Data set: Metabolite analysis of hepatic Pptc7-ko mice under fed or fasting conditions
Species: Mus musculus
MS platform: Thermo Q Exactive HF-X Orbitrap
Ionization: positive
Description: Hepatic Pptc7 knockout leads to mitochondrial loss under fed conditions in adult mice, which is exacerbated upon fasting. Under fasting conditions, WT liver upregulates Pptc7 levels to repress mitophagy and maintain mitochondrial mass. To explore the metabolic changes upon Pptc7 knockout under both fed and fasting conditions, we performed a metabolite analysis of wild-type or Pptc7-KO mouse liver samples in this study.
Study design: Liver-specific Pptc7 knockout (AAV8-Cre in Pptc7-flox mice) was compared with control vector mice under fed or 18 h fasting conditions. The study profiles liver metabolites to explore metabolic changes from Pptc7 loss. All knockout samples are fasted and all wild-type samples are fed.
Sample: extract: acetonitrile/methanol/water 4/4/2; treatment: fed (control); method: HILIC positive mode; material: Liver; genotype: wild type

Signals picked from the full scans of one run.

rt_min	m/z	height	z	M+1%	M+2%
9.85	142.0629	3.3e5	-	-	-
9.85	122.0715	2.9e5	-	-	-
9.86	245.1607	3.0e6	1	10	-
9.86	722.5098	6.7e5	-	-	-
9.86	372.2378	3.6e5	1	18	-
9.87	74.0971	1.3e6	-	-	-
9.87	86.0970	8.6e5	-	-	-
9.87	116.1072	4.9e5	-	-	-
9.87	69.0454	2.9e5	-	-	-
9.88	100.0874	6.3e5	1	6	-
9.88	233.9147	3.1e5	-	-	-
9.88	113.1076	2.9e5	-	-	-
9.88	235.9129	2.3e5	-	-	-
9.89	144.9821	2.6e6	1	4	44
9.89	190.0256	9.0e5	-	-	-
9.89	173.0920	5.6e5	-	-	-
9.89	101.0714	4.2e5	-	-	-
9.89	120.0810	2.8e5	-	-	-
9.90	111.0556	6.1e5	-	-	-
9.90	153.0328	4.8e5	-	-	-
9.92	988.3051	6.4e5	1	50	17
9.92	278.1246	2.5e5	-	-	-
9.93	261.1443	7.7e5	-	-	-
9.93	274.2738	6.9e5	-	-	-
9.94	241.0294	8.7e5	-	-	-
9.94	974.2893	8.0e5	1	47	-
9.94	159.0651	4.4e5	-	-	-
9.94	313.1392	3.9e5	1	20	-
9.94	708.5123	3.8e5	1	45	14
9.94	460.2692	3.0e5	1	30	-
9.95	176.1645	1.1e6	-	-	-
9.95	186.1125	6.4e5	1	11	-
9.95	230.2478	4.6e5	1	19	-
9.95	473.2647	4.2e5	1	31	-
9.95	145.0971	3.0e5	-	-	-
9.95	768.5320	2.7e5	1	50	-
9.96	269.0396	1.3e6	1	7	-
9.96	307.0788	4.2e5	-	-	-
9.96	173.0210	3.3e5	-	-	-
9.97	148.0968	2.6e6	1	7	-
9.97	359.1035	1.6e6	1	11	-
9.97	157.0972	9.6e5	1	8	-
9.97	381.0855	5.2e5	1	12	-
9.97	406.1319	4.4e5	1	17	-
9.97	302.1420	3.1e5	-	-	-
9.98	189.1234	3.2e6	1	8	-
9.98	132.0769	3.2e6	1	4	-
9.98	315.1087	1.2e6	1	14	-
9.98	808.1464	1.2e6	1	36	9
9.98	120.0478	4.4e5	-	-	-
9.98	830.1280	4.2e5	1	34	-
9.98	174.0873	4.0e5	-	-	-
9.98	164.0918	3.3e5	-	-	-
9.98	285.0980	3.2e5	-	-	-
9.98	84.0814	2.8e5	-	-	-
9.99	136.0618	3.3e6	1	6	41
9.99	780.5514	2.1e6	1	52	-
9.99	156.0421	1.6e6	-	-	-
9.99	828.5511	1.2e6	1	53	22
9.99	804.5513	9.4e5	-	-	-
9.99	211.1053	6.9e5	-	-	-
9.99	191.0403	6.7e5	-	-	-
9.99	100.0762	6.4e5	-	-	-
9.99	588.1104	5.3e5	1	25	-
9.99	107.9672	4.7e5	-	-	-
9.99	212.9916	4.4e5	-	-	-
9.99	364.1180	4.3e5	-	-	-
9.99	79.9903	4.2e5	-	-	-
9.99	796.5245	4.1e5	1	57	-
9.99	117.0661	4.0e5	-	-	-
9.99	518.3220	3.6e5	1	27	-
9.99	211.9964	3.5e5	-	-	-
9.99	174.0138	3.4e5	-	-	-
9.99	862.5541	2.7e5	1	53	-
9.99	844.5244	2.5e5	1	54	-
9.99	348.0126	2.3e5	-	-	-
9.99	820.5251	2.3e5	1	34	-
10.01	273.1080	1.9e6	1	11	-
10.01	97.0765	2.7e5	-	-	-
10.01	220.1180	2.4e5	-	-	-
10.02	164.0739	7.2e5	-	-	-
10.02	232.1543	3.5e5	-	-	-
10.02	157.1699	3.0e5	-	-	-
10.03	390.0762	1.1e6	1	14	10
10.03	129.1023	3.0e5	-	-	-
10.04	147.0474	5.8e5	-	-	-
10.04	118.1228	3.9e5	-	-	-
10.04	920.2429	3.6e5	1	33	-
10.04	141.0714	2.3e5	-	-	-
10.05	83.0610	2.6e6	-	-	-
10.05	169.9858	1.7e6	-	-	-
10.05	190.1186	1.6e6	1	8	-
10.05	305.0471	7.8e5	-	-	-
10.05	191.0402	4.6e5	-	-	-
10.05	108.0113	4.4e5	-	-	-
10.05	211.0124	4.3e5	-	-	-
10.05	805.5547	4.0e5	-	-	-
10.05	185.9598	3.3e5	-	-	-
10.05	144.0849	3.2e5	-	-	-
10.05	212.9918	3.0e5	-	-	-
